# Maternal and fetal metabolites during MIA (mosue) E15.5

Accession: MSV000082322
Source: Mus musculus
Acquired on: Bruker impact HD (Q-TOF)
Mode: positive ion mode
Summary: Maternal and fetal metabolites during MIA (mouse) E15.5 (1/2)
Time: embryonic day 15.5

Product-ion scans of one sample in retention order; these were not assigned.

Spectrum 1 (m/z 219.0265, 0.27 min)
104.1060 100;
106.9508 8;
140.0690 30;
156.8856 14;
158.8806 4;
163.9669 10;
190.0430 8;
201.0856 10;
201.1449 11;
219.0280 81

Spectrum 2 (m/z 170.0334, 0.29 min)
90.0558 7;
90.9831 3;
91.0592 2;
105.0007 2;
110.0720 3;
128.0414 2;
136.0628 4;
142.9444 3;
149.9629 5;
151.0542 7;
152.0285 33;
153.0228 5;
170.0338 100

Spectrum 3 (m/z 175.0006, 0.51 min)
79.0209 8;
97.0701 8;
99.0793 7;
106.9995 13;
116.0057 30;
125.0131 18;
128.0202 6;
130.0503 6;
133.9849 9;
146.0084 100;
147.0030 8;
158.0451 7;
162.0629 8;
174.9988 19

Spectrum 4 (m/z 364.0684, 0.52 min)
97.0285 6;
135.0323 10;
152.0564 100;
153.0428 7;
159.0255 7;
213.1478 5;
216.9878 6;
245.0720 6;
302.9800 6;
310.9881 6;
324.1558 6;
346.8569 6;
360.8170 5;
364.0664 20

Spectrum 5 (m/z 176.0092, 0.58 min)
81.0727 5;
100.9913 5;
102.9543 5;
116.0086 22;
116.1268 7;
126.0040 5;
130.0861 7;
136.9975 8;
146.0079 100;
147.0010 11;
155.1055 7;
158.0272 6;
158.0884 8;
160.0739 6

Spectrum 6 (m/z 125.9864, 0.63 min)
84.9594 100;
97.0071 9;
99.0017 9;
102.9567 9;
102.9732 7;
108.0113 9

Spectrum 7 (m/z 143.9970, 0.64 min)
84.9598 100;
95.0123 15;
102.9706 11;
116.0006 11;
116.9814 11;
120.9811 12;
125.0081 10;
125.9647 7;
127.0247 16;
127.0760 11;
132.9917 15;
133.9804 12;
138.9949 9;
143.9975 41

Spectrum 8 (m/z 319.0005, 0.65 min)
113.0379 12;
160.0386 16;
162.9747 79;
163.9807 13;
180.9832 100;
189.0968 12;
198.9764 18;
198.9968 69;
204.0570 11;
211.2055 11;
240.9849 32;
258.9714 14;
258.9961 37;
304.9033 13

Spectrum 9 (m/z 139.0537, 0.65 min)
79.0215 100;
96.0896 9;
98.9850 8;
102.0575 4;
115.9803 11;
120.9742 10;
120.9966 16;
121.9960 9;
125.0091 24

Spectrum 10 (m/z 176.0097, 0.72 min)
84.9594 11;
106.9877 8;
116.0059 24;
125.0056 11;
137.0015 24;
139.0139 11;
146.0063 37;
147.0037 8;
156.0152 10;
157.1195 9;
158.0007 12;
160.0770 100;
161.0782 10;
166.9842 9

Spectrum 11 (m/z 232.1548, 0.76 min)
85.0286 7;
114.0752 9;
128.9664 10;
144.9794 10;
153.0108 8;
162.0158 9;
163.0282 10;
173.0856 13;
176.9787 8;
187.1107 8;
188.0207 13;
215.1004 9;
215.1378 9;
232.1561 100

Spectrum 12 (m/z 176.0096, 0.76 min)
98.9789 14;
101.0081 17;
107.0065 10;
116.0079 25;
125.0075 27;
141.0234 10;
146.0070 75;
149.0153 9;
152.9498 9;
158.0103 17;
159.9378 9;
160.0753 100;
161.0778 12;
166.9904 13

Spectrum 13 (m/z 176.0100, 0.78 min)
84.9589 19;
107.0000 18;
116.0088 15;
116.9864 9;
124.9913 16;
125.0089 24;
132.9589 13;
134.0166 9;
146.0062 100;
147.0057 26;
149.0185 17;
155.0148 10;
160.0762 53;
161.0070 13

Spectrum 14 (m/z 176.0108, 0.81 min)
84.9583 11;
98.9778 8;
116.0056 40;
125.0098 18;
129.0096 9;
130.9698 8;
138.0040 13;
146.0079 90;
147.0064 28;
148.0053 12;
148.9763 10;
155.0213 13;
159.0688 12;
160.0754 100

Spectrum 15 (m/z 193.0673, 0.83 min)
88.0205 9;
97.0299 8;
114.0865 9;
136.0604 33;
145.0177 8;
147.9858 7;
165.9309 10;
168.9584 8;
170.0353 9;
170.0659 100;
173.9636 9;
175.0687 9;
176.0722 10;
193.0702 43

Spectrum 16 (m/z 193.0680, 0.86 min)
84.9601 14;
88.0245 16;
98.9766 8;
130.9674 19;
134.9402 7;
135.0470 16;
136.0629 29;
161.0274 8;
170.0053 9;
170.0638 100;
174.9799 12;
175.9617 7;
188.9766 8;
193.0646 23

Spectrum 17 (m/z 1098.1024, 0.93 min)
160.0449 7;
160.0765 90;
161.0771 6;
177.1024 100;
178.1028 20;
291.0738 4;
863.6756 5;
922.0247 10;
999.9573 4

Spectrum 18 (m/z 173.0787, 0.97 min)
84.9551 21;
101.0587 13;
125.9859 37;
130.9952 18;
133.9851 18;
139.0191 17;
143.9993 21;
144.9609 12;
144.9792 14;
148.0415 13;
148.9579 13;
150.9666 13;
155.9749 17;
173.0785 100

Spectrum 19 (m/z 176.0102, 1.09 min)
102.9682 7;
116.0050 25;
126.0075 8;
137.0026 7;
138.0488 11;
138.9371 6;
146.0074 36;
155.0146 8;
158.0075 7;
158.9643 7;
160.0764 100;
166.0008 6;
170.9813 8;
176.0136 6

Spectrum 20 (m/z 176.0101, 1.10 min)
84.9599 17;
89.0608 9;
98.9795 48;
102.9662 11;
106.9986 10;
114.9581 17;
132.9550 8;
133.0510 9;
140.9580 10;
146.0045 71;
152.9512 11;
160.0772 100;
166.9867 8;
170.9632 9

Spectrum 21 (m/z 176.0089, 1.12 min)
96.0465 8;
98.9740 13;
102.9701 8;
106.9913 9;
111.0106 9;
111.1105 9;
116.0061 18;
116.9854 15;
134.9969 8;
146.0068 100;
147.0084 10;
147.0287 16;
153.0030 9;
160.0736 52

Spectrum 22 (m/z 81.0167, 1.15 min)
79.9067 12;
80.0219 37;
80.0528 10;
81.0158 100

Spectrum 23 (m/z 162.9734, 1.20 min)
84.9590 100;
102.9725 17;
116.9820 11;
125.9586 10;
127.0552 12;
134.0693 11;
134.9779 9;
141.1361 5;
143.9573 11;
145.0148 9;
152.9562 8;
153.0056 6

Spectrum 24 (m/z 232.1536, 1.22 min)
79.0194 10;
83.0484 10;
84.9570 13;
84.9899 9;
85.0302 35;
102.9709 10;
144.0993 9;
153.0316 9;
171.0384 10;
173.0815 27;
177.0255 11;
192.0249 10;
211.0087 12;
232.1562 100

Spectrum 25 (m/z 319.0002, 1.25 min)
79.0098 11;
162.9750 28;
180.9850 100;
182.9917 11;
198.9962 17;
209.9696 10;
211.0101 14;
234.9308 11;
239.1637 14;
240.9857 57;
242.9787 16;
255.9414 14;
258.0846 11;
259.0014 16

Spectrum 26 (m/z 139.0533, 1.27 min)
79.0205 100;
80.0229 7;
97.9893 10;
98.9759 19;
102.9712 6;
115.0033 5;
116.0030 21;
116.9671 13;
120.9384 11;
126.0084 7;
134.9995 8

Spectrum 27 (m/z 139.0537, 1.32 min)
79.0211 100;
96.9972 6;
116.9688 7;
119.0318 9;
120.9942 21;
125.0069 18;
134.9859 8;
139.0540 22

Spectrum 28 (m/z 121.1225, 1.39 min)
79.0150 39;
79.0743 42;
84.9605 100;
103.1040 32;
116.0069 74;
118.0235 77

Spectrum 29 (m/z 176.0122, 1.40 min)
81.0356 7;
84.9613 16;
98.9776 9;
102.9697 6;
116.0065 28;
122.0638 7;
146.0079 100;
147.0061 18;
148.9749 7;
158.0047 10;
159.0094 7;
159.0650 6;
159.0974 6;
176.0128 23

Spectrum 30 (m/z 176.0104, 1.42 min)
98.1113 11;
98.9761 15;
101.0025 11;
101.0615 6;
116.0071 8;
117.0011 11;
127.1123 7;
135.9416 8;
137.0000 15;
137.1400 9;
146.0073 100;
147.1094 10;
165.0059 7;
176.0130 12

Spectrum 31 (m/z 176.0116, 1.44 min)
79.0206 9;
84.9602 21;
87.9569 10;
116.0050 17;
127.0856 8;
133.0169 8;
136.9347 12;
137.0032 10;
139.0206 8;
146.0070 100;
156.9294 7;
156.9644 7;
166.9896 10;
176.0114 16

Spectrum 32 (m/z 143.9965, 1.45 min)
84.9590 100;
98.9774 11;
102.0091 5;
102.9543 7;
111.1083 15;
125.1303 11;
125.9866 9;
127.0352 11;
138.9897 8

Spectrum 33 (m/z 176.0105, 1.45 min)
79.0195 13;
97.9946 14;
98.9777 12;
116.0042 38;
116.9866 13;
120.0857 15;
125.0087 32;
126.0122 12;
134.9964 21;
137.0043 24;
137.1502 13;
146.0067 100;
147.0059 54;
176.0069 11

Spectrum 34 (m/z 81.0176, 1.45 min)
80.0248 35;
81.0169 100

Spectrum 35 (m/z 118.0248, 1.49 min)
98.9793 48;
106.9420 57;
116.0068 100;
118.0213 74

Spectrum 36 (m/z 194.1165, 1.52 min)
79.0221 9;
85.0278 9;
132.9555 10;
132.9721 11;
133.0913 9;
135.0443 24;
152.9724 10;
166.9915 10;
170.0655 13;
170.9650 10;
172.9756 11;
181.1159 10;
186.1356 10;
194.1190 100

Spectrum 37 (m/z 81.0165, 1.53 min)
80.0188 16;
81.0181 100

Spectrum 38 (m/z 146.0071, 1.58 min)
87.0998 14;
100.0740 12;
100.1116 23;
116.0054 29;
116.9862 13;
117.0078 14;
118.0666 8;
120.9779 13;
123.9904 20;
125.0130 22;
126.0087 17;
141.0150 13;
146.0061 100

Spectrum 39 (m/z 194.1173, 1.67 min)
86.0928 6;
100.9419 4;
107.0501 6;
135.0441 31;
137.0608 5;
141.0659 4;
152.9776 4;
156.0410 5;
164.9836 5;
165.9417 5;
170.9858 5;
179.9707 6;
185.0414 6;
194.1194 100

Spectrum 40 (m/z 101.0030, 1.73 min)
77.0795 9;
86.0065 4;
88.0256 19;
96.0068 5;
96.8988 3;
97.0261 16;
97.0487 6;
97.1083 3;
97.1279 2;
101.0033 100

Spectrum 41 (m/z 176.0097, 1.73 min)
79.0452 8;
107.0151 6;
116.0064 20;
116.9745 8;
121.0638 7;
125.0124 27;
126.0085 6;
131.0022 7;
131.0628 8;
136.9997 18;
146.0069 100;
147.0023 16;
156.0038 7;
160.0900 9

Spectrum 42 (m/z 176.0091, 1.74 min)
81.0708 7;
98.9697 8;
115.0530 7;
116.0071 30;
125.0093 5;
132.0827 5;
137.0264 8;
139.1075 6;
141.0160 6;
146.0068 100;
147.0048 11;
153.0692 9;
158.0011 8;
158.0464 5

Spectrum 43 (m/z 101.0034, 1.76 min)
79.0189 4;
84.0799 3;
87.9227 4;
88.0232 31;
97.0078 2;
97.0297 17;
98.9720 2;
101.0034 100

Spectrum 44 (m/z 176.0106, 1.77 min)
98.9770 9;
115.9842 7;
116.0064 19;
116.9879 6;
127.0708 6;
129.0202 7;
137.0079 10;
146.0098 100;
146.0632 6;
147.0008 8;
147.0933 6;
148.0902 8;
150.9747 9;
159.0802 6

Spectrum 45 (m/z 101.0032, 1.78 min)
79.0190 11;
88.0235 35;
97.0294 26;
97.1256 2;
101.0022 100

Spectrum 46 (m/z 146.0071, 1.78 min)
92.0578 12;
101.0584 15;
116.0069 23;
117.0578 34;
118.0088 19;
118.0656 95;
122.0179 22;
123.0278 12;
123.9916 26;
125.0106 26;
128.0660 11;
131.0039 9;
135.0141 12;
146.0069 100

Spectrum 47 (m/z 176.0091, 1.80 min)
100.0735 8;
116.0075 39;
116.9992 10;
125.0106 14;
126.0106 10;
130.0366 11;
133.0620 7;
136.9998 30;
146.0081 100;
149.0220 7;
155.0125 8;
156.9586 6;
157.0245 9;
158.0807 8

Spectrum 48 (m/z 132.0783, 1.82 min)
86.0982 10;
90.0531 7;
90.9515 7;
97.0286 16;
113.0645 8;
113.9646 9;
120.0240 9;
132.0778 100

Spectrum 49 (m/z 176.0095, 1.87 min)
84.0824 5;
97.1025 5;
97.9958 8;
116.0046 13;
117.0586 8;
125.0073 13;
134.0632 5;
134.9751 12;
137.0007 5;
146.0065 100;
146.0612 9;
147.0115 9;
155.0166 6;
160.0761 44

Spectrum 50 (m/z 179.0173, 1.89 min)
101.0044 68;
119.0514 6;
148.0048 5;
160.0751 100;
161.0827 17

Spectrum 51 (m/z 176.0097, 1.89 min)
80.0217 7;
115.0546 14;
125.0095 7;
128.0546 8;
129.0202 8;
132.0830 6;
136.9932 7;
146.0074 100;
146.0574 17;
147.0080 23;
147.0663 7;
160.0758 58;
165.0494 8;
176.0119 6

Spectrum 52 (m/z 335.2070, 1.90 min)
86.0980 34;
118.0893 11;
143.1178 70;
144.1215 17;
171.1135 52;
173.1299 22;
183.1145 12;
237.1313 12;
250.1195 15;
250.1539 100;
251.1537 17;
254.1604 14;
333.1521 9;
335.2100 9

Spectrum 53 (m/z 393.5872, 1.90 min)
86.0969 7;
136.0618 100;
137.0629 13;
143.1176 14;
152.0804 7;
219.0842 7;
226.0991 7;
243.0889 9;
244.1662 15;
254.1314 7;
279.0882 11;
336.1061 7;
348.0703 47;
365.1861 8

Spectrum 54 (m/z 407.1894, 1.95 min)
120.0783 15;
125.0753 14;
143.0843 21;
161.0924 100;
162.0964 36;
163.1081 33;
199.1512 23;
202.9388 19;
321.1626 20;
343.1399 18;
361.1536 24;
386.6820 15;
405.2176 15;
407.1865 48

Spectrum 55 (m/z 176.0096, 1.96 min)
116.0061 32;
116.9843 4;
121.0990 5;
125.0112 28;
134.9943 7;
146.0077 100;
148.0041 7;
148.0759 5;
157.1215 4;
163.0387 5;
176.0093 4

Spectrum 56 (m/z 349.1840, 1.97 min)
86.0974 14;
125.0694 7;
161.0829 7;
164.0743 7;
196.0798 10;
214.0592 8;
215.0863 7;
232.9936 8;
245.1610 8;
256.0562 7;
289.1304 7;
299.1808 7;
347.4205 9;
349.1845 100

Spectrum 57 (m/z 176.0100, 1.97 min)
116.0064 10;
125.0104 13;
137.0084 10;
146.0070 100;
147.0053 19;
155.0100 6

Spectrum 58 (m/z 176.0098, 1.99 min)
86.0037 8;
99.0007 9;
116.0041 26;
125.0115 27;
135.0427 11;
136.0347 11;
142.9864 7;
146.0069 100;
147.0043 16;
147.0386 17;
148.0118 12;
159.0433 7;
159.9449 7;
164.0395 12

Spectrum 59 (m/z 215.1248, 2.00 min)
79.0214 7;
118.9206 5;
142.0705 4;
146.0056 16;
147.0095 4;
147.0359 5;
147.0715 7;
153.0237 4;
156.0160 5;
163.1534 4;
173.9836 8;
176.0130 6;
204.0496 7;
215.1255 100

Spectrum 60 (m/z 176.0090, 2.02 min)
116.0067 36;
117.0006 5;
118.0044 7;
124.0739 4;
125.0118 18;
126.0075 10;
130.0692 5;
133.9281 4;
137.1229 8;
146.0076 100;
147.0091 9;
151.9890 4;
155.0150 6;
156.0697 4

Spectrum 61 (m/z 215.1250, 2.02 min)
79.0198 5;
122.0582 4;
135.0534 4;
146.0070 21;
149.9218 4;
155.0963 4;
161.0911 4;
173.0962 4;
184.0882 4;
209.0267 4;
215.1251 100

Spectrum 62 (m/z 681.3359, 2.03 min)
129.1030 19;
136.0752 48;
141.0655 19;
171.1119 14;
186.0750 28;
239.0967 22;
298.0947 17;
363.6725 15;
384.2022 15;
400.1289 17;
429.2111 15;
498.2213 15;
679.3605 17;
681.3408 100

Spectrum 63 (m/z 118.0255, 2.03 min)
95.0086 45;
116.0025 100

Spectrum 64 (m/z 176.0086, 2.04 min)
116.0033 12;
117.0066 7;
125.0070 7;
138.0033 6;
146.0070 100;
147.0049 12;
176.0119 7

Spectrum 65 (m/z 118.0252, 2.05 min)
86.0022 22;
95.0067 25;
100.0747 23;
106.9959 24;
116.0044 100;
118.0255 21

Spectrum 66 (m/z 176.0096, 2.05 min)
98.9739 4;
116.0041 22;
125.0104 25;
125.9847 5;
137.0041 4;
137.9973 7;
145.9539 7;
146.0072 100;
147.0023 4

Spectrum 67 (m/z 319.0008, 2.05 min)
144.0660 13;
157.1004 9;
161.0916 13;
162.9727 57;
163.1105 29;
169.1354 11;
180.9848 100;
186.1625 12;
193.1239 9;
198.9958 50;
240.9887 90;
241.9931 9;
259.0001 33;
279.3210 9

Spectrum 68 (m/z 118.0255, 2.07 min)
106.9648 24;
107.0237 32;
116.0070 100

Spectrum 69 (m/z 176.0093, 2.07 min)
79.0224 7;
116.0059 29;
116.0235 10;
125.0083 19;
137.0053 16;
137.0250 10;
146.0047 100;
147.0052 13;
154.0294 7;
155.0144 7;
156.0415 6;
156.9590 6;
165.0068 7;
176.0082 9

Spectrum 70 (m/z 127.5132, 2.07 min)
84.9593 12;
86.9534 17;
105.0009 10;
105.9954 10;
116.0055 100;
117.0074 33;
124.9925 19;
125.0109 41

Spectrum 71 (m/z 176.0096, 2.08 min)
79.0214 8;
87.0994 4;
107.0023 6;
115.9854 6;
116.0066 39;
116.0789 6;
125.0114 17;
137.0044 15;
140.9605 6;
146.0069 100;
147.0053 13;
148.9713 5;
155.0132 17;
157.1251 4

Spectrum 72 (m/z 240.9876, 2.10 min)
84.9615 11;
114.0586 12;
125.0690 7;
147.0707 12;
160.0420 9;
161.0923 19;
162.9741 55;
163.1077 12;
175.0980 8;
180.9841 100;
191.0783 8;
198.9951 67;
228.1255 10;
240.9890 21

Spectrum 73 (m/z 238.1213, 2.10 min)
100.0421 4;
136.0724 4;
162.9678 4;
177.1219 5;
178.0660 4;
180.9865 6;
192.0771 5;
194.0968 27;
195.1051 5;
211.0118 4;
215.0838 8;
216.0802 5;
220.1183 7;
238.1224 100

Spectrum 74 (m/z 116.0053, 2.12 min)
89.9404 20;
91.9544 19;
93.0394 30;
95.0098 19;
116.0054 100

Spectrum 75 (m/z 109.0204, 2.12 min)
86.0056 44;
86.9972 51;
95.0123 43;
96.0080 43;
98.0146 42;
98.9488 28;
105.0148 100;
107.0193 67;
109.0196 44

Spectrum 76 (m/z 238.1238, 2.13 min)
79.0190 9;
83.0486 6;
86.0943 7;
99.1165 5;
112.0883 5;
113.9412 5;
149.0154 8;
178.9678 7;
194.0974 22;
195.1843 5;
220.1100 6;
221.1474 7;
226.9436 7;
238.1242 100

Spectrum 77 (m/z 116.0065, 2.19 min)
98.9736 21;
99.9262 16;
102.0047 33;
111.9671 15;
113.0171 30;
116.0054 100

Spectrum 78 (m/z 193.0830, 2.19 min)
79.0185 15;
111.9719 18;
114.0919 15;
116.0707 26;
124.1253 15;
142.0504 18;
149.0104 27;
150.0125 16;
167.0736 19;
170.0375 19;
170.0597 15;
182.0272 12;
187.9980 14;
193.0856 100

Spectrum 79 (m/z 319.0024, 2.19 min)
110.0485 13;
113.1132 16;
114.0519 33;
142.0823 16;
160.0421 18;
161.0941 22;
162.9721 73;
180.9830 100;
198.9950 43;
199.9916 18;
200.9890 24;
240.9862 29;
258.9960 24;
302.0980 16

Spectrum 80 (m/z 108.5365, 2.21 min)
77.0586 27;
86.0054 45;
86.0258 17;
87.0054 69;
90.9033 19;
95.0085 100;
97.0117 24;
97.0274 21;
100.0140 29;
104.0140 27;
106.8472 13

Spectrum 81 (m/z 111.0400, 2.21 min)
79.0175 45;
87.0015 100;
88.0057 47;
92.9276 26;
96.0094 40;
99.0118 26;
106.0157 31

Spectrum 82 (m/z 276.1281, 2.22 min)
84.0824 12;
86.0956 13;
141.0194 13;
142.0429 12;
152.0551 10;
177.9863 12;
181.0616 10;
195.0002 10;
202.0038 14;
223.0935 10;
244.1216 12;
252.1230 10;
259.1184 11;
276.1296 100

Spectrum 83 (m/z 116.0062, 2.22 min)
74.9313 7;
84.9593 8;
92.9481 4;
97.9977 14;
107.9934 10;
116.0072 100

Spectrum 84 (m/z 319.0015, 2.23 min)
80.0491 11;
84.9573 10;
125.0694 8;
152.9899 10;
156.0599 9;
159.0586 10;
162.9734 46;
163.1075 18;
180.9840 100;
181.9823 10;
190.9057 9;
198.9948 29;
240.9877 60;
258.9959 15

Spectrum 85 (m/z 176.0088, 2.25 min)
107.0004 5;
114.9854 4;
116.0064 44;
116.9850 4;
125.0104 28;
126.0124 5;
127.0273 4;
135.0442 5;
137.0231 6;
137.0898 6;
138.0000 5;
146.0077 100;
147.0050 19;
158.0163 5

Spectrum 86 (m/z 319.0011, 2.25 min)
84.9604 21;
108.0443 24;
114.0530 17;
125.0700 23;
159.0571 18;
162.9740 91;
163.1052 15;
180.9851 100;
196.9428 14;
198.9953 42;
215.0185 20;
240.9849 93;
257.0182 37;
258.9977 35

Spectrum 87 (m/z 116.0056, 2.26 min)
88.0722 12;
97.9956 12;
116.0072 100

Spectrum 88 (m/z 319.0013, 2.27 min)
106.0637 23;
160.0843 16;
161.0897 27;
162.9740 39;
163.1053 31;
180.9834 100;
199.0000 51;
211.1646 15;
228.1328 13;
240.9876 85;
258.0086 13;
259.0038 18;
275.0306 24;
279.0168 13

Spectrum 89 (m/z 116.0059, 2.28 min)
80.0253 18;
86.0042 15;
90.9198 16;
92.9487 12;
95.0059 13;
108.9942 17;
116.0078 100

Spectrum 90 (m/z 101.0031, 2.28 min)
79.0191 16;
85.0305 7;
88.0243 97;
95.0164 8;
97.0278 25;
101.0034 100

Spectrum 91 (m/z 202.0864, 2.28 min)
79.0200 7;
129.1294 10;
131.0546 6;
133.0541 5;
134.0580 45;
152.8105 6;
159.9467 6;
167.0966 8;
174.0923 9;
180.9853 6;
184.0771 14;
191.0475 6;
198.9959 11;
202.0875 100
